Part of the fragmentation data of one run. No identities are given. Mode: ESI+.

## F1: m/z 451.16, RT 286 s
433.143	100
387.143	78
415.139	67
341.139	67
369.173	67
369.128	59
405.151	55
447.346	54
299.128	51
109.065	50
173.096	50
415.187	48
309.111	45
161.096	45
295.133	44
239.108	44
359.150	44
241.122	43

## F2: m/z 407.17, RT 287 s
407.172	100
389.164	56
343.155	48
325.144	41
297.148	37
371.150	34
343.118	29
389.122	29
361.167	28
361.126	24
255.138	23
283.133	22
315.159	22
301.143	21
269.152	21
347.196	21
269.118	21
315.122	20

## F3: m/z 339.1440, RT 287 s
275.128	100
321.134	93
339.145	72
303.123	68
229.122	59
257.117	59
293.139	55
261.113	52
215.107	51
187.112	49
233.117	41
173.096	37
145.101	37
157.101	35
201.127	34
171.117	34
231.138	33
203.107	33

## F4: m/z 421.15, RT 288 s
421.148	100
403.187	34
403.140	33
357.171	29
357.134	27
339.160	26
385.123	24
329.139	22
339.123	19
385.170	19
375.142	18
311.127	18
311.164	16
283.133	16
267.138	16
223.113	15
367.155	14
293.153	14

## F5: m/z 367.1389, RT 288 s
367.138	100
303.123	89
349.129	85
331.117	64
331.154	63
285.112	59
285.148	58
321.134	57
257.117	56
303.158	53
349.166	50
215.107	49
229.122	49
275.128	47
173.096	40
171.117	35
261.112	35
313.143	34

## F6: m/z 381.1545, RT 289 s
381.154	100
317.139	93
363.145	87
345.134	74
299.128	70
271.133	66
335.149	51
229.122	48
289.143	44
243.138	41
257.117	39
215.107	33
303.123	32
185.133	31
253.123	31
173.096	30
299.164	30
275.128	30

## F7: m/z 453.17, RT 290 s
453.176	100
371.149	78
435.165	66
417.153	63
325.143	58
389.165	54
343.155	44
135.081	43
447.349	42
329.138	36
311.127	34
239.108	33
173.096	32
399.137	32
283.133	32
389.123	31
407.175	31
107.086	31

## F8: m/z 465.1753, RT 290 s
465.176	100
401.159	45
447.165	44
429.149	43
383.146	39
447.343	34
337.144	32
355.154	31
309.148	28
109.065	28
145.101	26
419.173	25
133.101	25
295.133	23
107.086	23
383.187	22
95.085	22
341.140	22

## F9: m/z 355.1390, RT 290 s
291.122	100
337.129	77
273.112	74
245.117	72
319.117	65
355.139	54
217.122	48
319.155	46
231.101	45
203.106	44
309.132	44
263.126	44
273.148	41
291.158	38
175.112	37
187.112	33
229.123	32
189.091	32

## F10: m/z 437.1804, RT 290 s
419.178	100
355.155	99
373.166	91
327.159	81
373.128	80
401.163	75
419.132	68
383.148	54
299.128	54
327.123	52
391.184	51
313.143	49
253.122	49
391.130	48
337.144	47
295.133	42
285.113	42
309.149	40

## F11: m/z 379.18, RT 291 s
379.181	100
361.129	58
315.122	55
361.167	49
315.159	45
343.155	42
333.133	40
287.128	36
269.117	36
297.148	34
241.122	33
297.112	31
343.118	28
255.138	26
269.153	25
225.128	24
229.122	23
333.171	23

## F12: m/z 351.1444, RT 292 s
351.144	100
333.134	73
287.128	59
305.138	49
315.122	40
259.133	38
269.117	32
241.123	32
333.171	27
315.159	27
217.122	26
227.107	26
273.112	26
245.117	25
287.164	24
157.101	24
171.117	23
213.128	22

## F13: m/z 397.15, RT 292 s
333.133	100
379.135	91
315.122	86
287.128	77
361.128	70
351.143	59
361.166	59
315.159	55
273.112	52
227.107	51
269.117	47
241.123	46
333.170	44
245.117	44
305.138	43
343.119	41
343.152	39
243.137	38

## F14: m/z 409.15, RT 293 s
409.149	100
391.134	68
345.133	60
373.125	47
327.122	44
363.144	44
299.127	43
327.160	37
391.179	30
229.122	29
317.138	29
271.133	29
345.171	28
255.138	27
253.123	26
241.122	26
373.171	25
283.133	25

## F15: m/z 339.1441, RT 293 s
275.128	100
339.143	80
321.134	77
111.080	69
229.123	64
293.139	60
303.123	55
257.118	48
187.112	44
247.132	43
215.107	42
139.050	39
159.117	37
201.128	36
233.117	36
145.102	33
303.159	32
173.097	31

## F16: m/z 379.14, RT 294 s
379.137	100
361.128	52
361.168	51
315.159	50
315.122	42
343.155	40
287.128	38
333.134	36
297.148	36
269.117	32
297.112	27
343.118	25
269.154	25
227.107	25
241.122	25
199.112	24
333.171	24
255.139	21

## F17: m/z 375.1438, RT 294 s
359.150	100
313.143	92
331.155	74
341.139	59
295.133	52
267.138	49
271.132	46
359.112	45
285.148	41
157.101	39
313.107	38
211.113	37
299.127	36
197.133	36
253.122	34
239.143	34
317.139	33
243.138	33

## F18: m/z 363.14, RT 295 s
363.144	100
345.135	45
317.139	40
299.128	38
345.172	32
271.133	31
299.164	29
327.123	25
327.160	25
253.122	23
317.176	22
211.112	19
229.123	19
281.117	18
257.116	18
183.117	17
197.133	16
239.106	16

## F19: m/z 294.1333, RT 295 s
294.133	100
276.123	99
258.112	66
150.092	61
230.118	17
138.091	16
202.122	11
139.039	10
248.128	10

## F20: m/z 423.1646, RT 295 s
423.164	100
405.153	59
359.150	56
341.139	52
387.141	51
313.143	39
253.122	33
377.162	32
299.128	32
295.132	29
267.138	29
341.176	27
369.130	27
331.155	24
323.128	23
345.135	23
173.097	22
405.197	22

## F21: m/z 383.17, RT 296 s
301.143	100
347.150	95
365.161	81
319.155	79
319.118	71
273.149	67
365.123	60
329.139	53
301.107	53
383.168	52
255.138	51
259.132	50
291.123	48
273.113	46
229.122	44
305.138	43
241.122	43
337.127	42

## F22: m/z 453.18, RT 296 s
453.177	100
371.150	66
435.167	62
389.163	62
417.151	54
325.144	51
343.155	48
447.347	43
353.138	39
399.141	37
407.176	35
283.133	32
123.081	32
173.096	29
375.144	28
215.107	28
297.149	28
327.160	28

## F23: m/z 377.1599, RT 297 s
361.128	100
315.159	88
361.167	86
343.155	78
315.122	78
333.133	76
231.077	61
89.060	61
297.148	55
269.118	55
287.128	50
269.154	50
333.171	49
241.123	47
343.118	47
133.086	43
255.138	41
297.112	41

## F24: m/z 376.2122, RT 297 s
376.212	100
206.118	18
358.203	11
332.222	5
107.086	4
153.091	3
316.191	2
125.096	2
340.192	2
93.070	1
298.180	1
109.065	1
188.107	1
358.131	1
359.131	1

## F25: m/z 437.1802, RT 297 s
355.155	100
419.178	84
373.167	84
327.159	82
401.164	71
419.132	59
327.123	53
383.149	51
309.148	49
337.142	45
227.108	43
173.097	42
373.121	41
241.122	41
299.128	40
159.081	40
267.139	40
313.143	39

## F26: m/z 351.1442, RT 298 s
351.144	100
333.134	80
287.128	75
305.138	55
315.122	48
287.164	45
259.133	42
333.171	41
269.118	39
241.123	38
315.159	35
269.154	33
229.122	30
227.107	30
245.118	29
305.175	28
199.112	27
217.123	26

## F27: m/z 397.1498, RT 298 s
333.133	100
379.134	78
361.128	77
287.127	75
315.122	75
351.144	69
315.158	65
361.166	56
379.185	50
343.155	49
333.170	48
227.108	48
245.117	45
297.148	43
273.113	43
269.117	42
241.123	41
173.096	41

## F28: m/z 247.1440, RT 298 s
202.123	100
247.144	61
230.118	30
174.092	15
174.128	12
212.107	8
176.107	4

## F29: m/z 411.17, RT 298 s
393.154	100
329.138	100
375.145	98
347.150	91
411.164	79
301.143	73
283.132	68
357.134	65
287.128	59
255.138	49
241.123	47
311.127	47
365.161	45
173.096	45
333.134	40
161.096	40
269.117	37
315.122	37

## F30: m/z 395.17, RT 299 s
331.155	100
395.171	99
377.161	99
359.150	99
313.143	95
285.148	74
341.139	61
331.118	58
271.133	57
349.129	54
377.122	52
173.096	47
229.122	45
317.139	45
349.166	44
267.138	42
241.123	41
253.123	41

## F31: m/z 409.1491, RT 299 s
409.148	100
345.134	68
391.134	66
373.128	43
327.159	41
299.127	41
373.166	38
327.122	38
345.171	37
363.145	36
391.185	33
257.117	32
317.139	32
255.139	30
355.154	28
271.133	28
253.123	26
171.117	25

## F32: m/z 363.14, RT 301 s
363.143	100
345.134	38
299.128	36
317.139	34
345.172	33
271.133	25
327.159	20
299.164	19
211.112	17
253.123	17
225.128	16
157.101	16
257.117	16
317.177	15
215.106	15
327.123	14
213.127	14
229.122	14

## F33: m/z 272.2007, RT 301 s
272.201	100
172.112	15
254.190	13
135.117	7
121.101	5
212.143	5
188.144	5
214.159	5
158.096	4
160.112	4
94.065	3
198.128	3
185.120	3
230.154	2
123.080	2
215.167	2
184.112	2
186.128	2

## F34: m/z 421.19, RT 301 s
421.190	100
403.334	58
357.134	53
339.160	48
403.140	45
403.187	44
357.171	40
375.140	36
329.138	35
385.122	34
385.172	31
297.148	30
311.127	30
311.164	27
269.118	26
283.133	25
215.106	24
367.155	24

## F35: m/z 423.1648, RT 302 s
423.163	100
359.150	68
405.152	64
341.138	54
387.143	47
313.143	37
377.160	32
331.154	30
299.128	29
271.133	29
267.138	29
253.122	28
341.176	27
345.135	27
295.133	27
211.113	26
119.086	26
369.131	24

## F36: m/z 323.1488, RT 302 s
323.149	100
305.139	72
259.132	66
287.128	50
277.144	48
231.138	47
217.123	38
241.122	37
203.107	36
145.101	33
157.101	32
213.128	31
171.117	30
159.117	30
199.112	30
231.101	29
119.086	27
287.164	27

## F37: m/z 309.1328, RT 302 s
309.134	100
245.117	87
291.123	83
263.128	75
217.122	62
203.107	58
175.112	52
157.101	48
171.117	47
273.112	44
159.117	40
161.096	40
245.154	39
199.112	36
231.102	36
145.101	35
133.102	33
291.160	33

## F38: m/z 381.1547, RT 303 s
301.143	100
319.154	95
347.150	89
365.160	82
319.118	69
329.138	64
255.138	64
365.123	58
273.148	51
259.132	49
273.112	49
283.133	48
245.117	47
199.112	46
241.122	45
301.107	43
171.117	43
203.107	41

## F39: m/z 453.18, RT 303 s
453.175	100
389.160	81
371.150	80
435.166	80
417.149	67
343.154	56
329.139	49
325.144	49
447.348	45
353.138	43
407.175	43
283.132	40
361.165	39
399.138	39
173.097	39
241.122	39
255.139	38
297.148	37

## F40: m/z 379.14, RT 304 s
379.137	100
361.167	55
315.159	50
361.129	44
343.155	43
315.122	42
297.148	38
287.128	36
333.133	32
269.153	30
333.171	26
343.117	25
199.112	25
157.101	25
241.122	25
269.118	23
273.113	22
171.117	22

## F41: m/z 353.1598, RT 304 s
335.149	100
289.143	92
317.139	82
353.161	75
271.133	61
243.138	59
229.122	58
307.154	50
289.107	44
215.107	42
187.112	41
299.127	38
171.117	37
261.149	37
275.128	35
201.127	34
261.111	34
157.101	33

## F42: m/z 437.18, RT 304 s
373.168	100
355.155	96
401.160	81
327.160	72
419.180	70
419.132	58
313.144	56
309.148	48
253.123	46
211.112	44
373.121	43
383.146	41
199.112	40
173.097	40
241.122	39
337.143	39
107.086	38
95.049	37

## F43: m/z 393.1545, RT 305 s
393.154	100
375.145	53
329.138	45
347.149	34
301.143	30
357.134	30
283.133	29
241.122	25
311.127	24
255.138	21
375.184	20
329.175	20
269.118	19
287.128	18
357.172	17
311.164	17
197.132	16
227.107	16

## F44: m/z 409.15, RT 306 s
345.134	100
391.132	93
327.160	75
327.122	66
299.128	65
373.166	65
363.145	58
373.128	58
391.185	58
317.139	55
345.171	55
271.133	45
285.148	42
309.148	40
281.153	40
299.164	39
257.118	39
173.097	39

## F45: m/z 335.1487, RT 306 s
335.150	100
317.139	61
271.133	56
289.144	49
243.138	44
229.122	35
299.127	34
159.117	26
201.127	24
225.128	24
317.176	23
257.117	23
215.107	22
171.117	22
187.112	21
253.122	21
211.113	21
145.101	20

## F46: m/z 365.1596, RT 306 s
365.160	100
347.150	78
301.143	77
329.139	52
319.155	48
255.138	48
283.133	46
273.148	36
241.122	36
213.128	31
259.133	30
305.138	29
157.101	28
287.128	28
171.117	26
199.112	26
173.096	26
227.107	26

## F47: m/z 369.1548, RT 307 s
305.138	100
287.128	91
351.145	84
333.133	72
259.133	70
245.117	51
323.149	48
203.107	47
241.122	45
217.122	42
315.122	39
291.123	39
171.117	38
231.138	38
243.138	37
189.091	37
159.117	36
269.117	36

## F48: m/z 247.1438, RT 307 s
247.145	100
202.123	46
230.118	40
188.107	19
204.139	13
174.092	12
187.112	11
174.128	10
159.117	8
201.127	8
135.117	7
149.096	7
161.096	6
131.086	5
157.101	5
229.125	5
145.101	4
201.090	4

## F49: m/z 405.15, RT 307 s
405.153	100
387.140	23
341.139	20
387.190	17
359.150	16
341.177	15
313.143	13
369.131	13
295.132	13
369.174	12
267.138	10
295.169	10
211.112	9
195.117	8
199.112	8
299.128	8
225.127	8
239.107	8

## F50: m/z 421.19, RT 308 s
421.192	100
403.184	25
357.170	25
385.167	25
339.160	21
403.139	21
357.133	20
311.127	17
375.140	17
329.139	17
311.164	13
283.133	12
297.149	12
339.123	12
315.159	11
375.187	11
293.153	11
367.154	11

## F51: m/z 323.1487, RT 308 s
323.149	100
305.139	93
259.133	78
277.144	73
231.138	61
287.128	52
217.122	47
241.122	42
171.117	42
189.091	40
203.107	39
199.112	38
287.164	36
231.102	34
213.128	34
173.096	32
245.117	30
187.112	30

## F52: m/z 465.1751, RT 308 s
465.172	100
447.160	60
429.151	52
383.144	42
401.159	41
447.348	38
119.086	35
107.086	34
109.065	32
337.143	32
267.139	31
313.143	31
419.170	30
135.081	28
355.155	28
161.096	27
383.187	27
145.101	26

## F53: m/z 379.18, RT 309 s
379.176	100
315.159	82
361.166	80
343.155	66
361.128	61
315.123	55
333.134	53
269.153	50
297.148	50
287.128	47
269.117	47
333.170	39
255.138	37
343.117	35
297.112	35
215.107	35
271.133	34
243.138	33

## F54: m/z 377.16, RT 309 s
377.160	100
359.150	51
313.143	39
341.139	30
331.154	30
285.149	23
267.138	20
271.133	18
295.132	18
157.101	16
243.138	15
253.122	14
269.154	14
185.096	14
299.128	13
171.117	13
211.111	12
313.107	12

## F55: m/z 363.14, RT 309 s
363.143	100
345.134	44
317.139	40
345.171	36
299.128	34
271.133	28
327.159	26
299.164	26
229.122	22
317.175	20
327.122	20
157.102	20
253.122	19
257.117	19
225.128	16
281.151	16
211.112	16
171.117	16

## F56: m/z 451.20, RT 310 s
433.148	100
415.182	91
369.173	86
387.138	76
433.201	75
369.129	74
387.188	69
109.065	68
327.159	64
405.148	61
447.347	58
341.174	57
341.141	54
351.159	54
323.163	53
397.170	51
135.080	50
281.153	49

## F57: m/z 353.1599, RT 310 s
289.143	100
335.149	100
353.160	91
317.138	74
271.133	72
243.138	61
307.154	55
229.122	52
215.107	44
187.112	41
275.128	40
201.128	39
159.117	38
247.133	37
299.128	32
307.117	31
289.107	31
171.117	31

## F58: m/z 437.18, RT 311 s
419.176	100
355.154	91
373.166	83
401.161	77
327.159	57
313.143	53
383.149	50
309.148	47
241.123	45
337.143	43
391.183	41
159.081	39
253.122	37
299.128	35
373.120	34
285.148	34
197.133	33
157.101	33

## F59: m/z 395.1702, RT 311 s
395.170	100
331.154	95
377.161	95
359.150	78
313.143	72
285.148	55
267.138	40
243.139	40
271.133	39
349.166	37
341.139	36
229.123	33
171.117	33
303.159	32
299.128	31
377.122	30
225.128	30
215.107	30

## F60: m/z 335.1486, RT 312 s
335.150	100
317.139	76
271.133	65
289.144	56
229.122	46
243.138	41
299.128	33
317.176	30
257.118	28
275.128	28
173.096	27
253.122	27
183.117	26
215.107	26
201.128	26
271.169	25
157.101	25
189.091	25

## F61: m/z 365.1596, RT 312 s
365.160	100
347.150	84
301.143	80
329.139	57
255.138	55
319.155	54
283.133	43
241.123	42
273.149	39
259.132	35
199.112	29
157.101	29
213.128	28
173.096	26
227.107	26
187.112	25
287.128	25
257.154	24

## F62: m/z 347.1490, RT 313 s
347.150	100
301.143	40
329.139	38
283.133	27
329.176	22
255.138	22
287.128	17
241.122	17
157.101	16
159.117	15
119.086	15
311.128	14
227.107	13
213.127	13
171.117	13
237.127	12
283.169	12
185.096	12

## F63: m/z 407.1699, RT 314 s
407.170	100
389.161	56
343.155	45
297.148	34
371.149	34
325.144	30
315.159	28
361.166	27
255.138	23
353.139	20
301.144	20
171.117	19
283.132	18
187.112	17
185.096	16
227.107	16
135.081	16
209.133	16

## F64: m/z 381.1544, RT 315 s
317.139	100
381.154	98
363.144	95
345.134	77
299.128	76
335.149	67
271.133	60
345.170	55
363.182	52
229.123	51
299.164	46
289.143	46
257.117	45
243.138	41
327.160	41
215.107	38
171.117	36
157.101	35

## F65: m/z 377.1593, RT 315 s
377.160	100
359.150	46
313.143	36
331.154	32
341.139	21
295.133	20
267.138	19
285.148	18
225.127	14
269.153	14
253.121	14
271.132	14
257.117	13
317.140	13
341.176	13
359.188	11
197.132	11
239.144	11

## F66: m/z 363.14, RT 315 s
363.143	100
345.173	44
345.133	38
299.164	33
299.128	32
317.139	30
327.162	29
271.133	24
317.176	21
229.122	20
253.122	19
225.127	19
327.123	19
157.101	18
257.153	18
183.117	17
173.096	17
257.117	16

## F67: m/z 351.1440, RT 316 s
351.143	100
333.133	50
287.128	46
305.138	35
259.133	32
333.170	32
315.122	26
287.164	25
315.159	25
241.122	24
269.117	23
213.128	22
243.138	21
199.112	20
217.122	20
245.117	19
157.102	19
269.153	19

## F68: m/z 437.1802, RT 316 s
419.175	100
373.166	89
401.159	84
355.154	75
327.159	60
313.144	55
309.148	49
135.081	47
267.138	46
109.065	45
391.181	42
373.122	42
239.108	41
295.132	41
359.149	41
337.143	41
271.132	40
107.086	40

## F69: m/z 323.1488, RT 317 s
323.149	100
305.138	70
259.133	68
277.144	54
287.128	47
231.138	44
217.122	40
171.117	38
241.123	35
157.101	31
173.133	30
159.117	30
161.096	30
245.117	30
213.127	30
119.086	29
189.091	29
199.112	29

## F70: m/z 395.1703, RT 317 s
331.154	100
377.161	97
313.143	94
395.170	88
359.150	81
285.149	75
271.133	53
349.166	51
303.159	46
215.107	44
267.138	41
341.139	41
229.123	40
243.138	37
317.139	35
225.127	34
289.143	33
331.117	33

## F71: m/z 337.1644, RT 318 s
337.165	100
273.148	79
301.143	76
319.155	75
255.138	53
175.112	47
319.117	47
173.096	46
231.138	44
259.133	43
213.128	41
273.113	37
291.123	37
291.159	36
171.117	35
187.112	34
217.122	33
245.117	32

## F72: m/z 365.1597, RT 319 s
365.160	100
347.149	80
301.143	76
329.138	59
319.155	55
255.138	45
283.133	41
273.149	38
241.122	32
213.128	29
171.117	28
259.133	28
347.187	25
287.128	25
157.101	24
199.112	24
329.175	23
257.153	23

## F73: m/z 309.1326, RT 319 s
309.133	100
245.117	67
217.123	57
291.123	56
263.128	46
203.107	45
249.112	36
273.112	36
171.117	34
227.107	32
175.112	30
157.101	29
173.133	29
159.117	28
199.112	27
201.127	25
291.159	25
219.138	23

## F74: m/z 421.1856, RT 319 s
421.190	100
403.180	42
357.171	32
385.167	30
339.160	29
357.133	22
311.164	21
403.137	21
375.142	19
283.133	18
329.138	17
297.149	16
375.184	16
329.176	16
171.117	15
385.127	15
225.127	14
157.101	14

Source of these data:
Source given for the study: environmental samples
MS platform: Q Exactive
Method: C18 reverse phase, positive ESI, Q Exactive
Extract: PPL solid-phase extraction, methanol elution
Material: seawater dissolved organic matter
Latitude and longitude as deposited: 34.85 N, 121.50 W
Project: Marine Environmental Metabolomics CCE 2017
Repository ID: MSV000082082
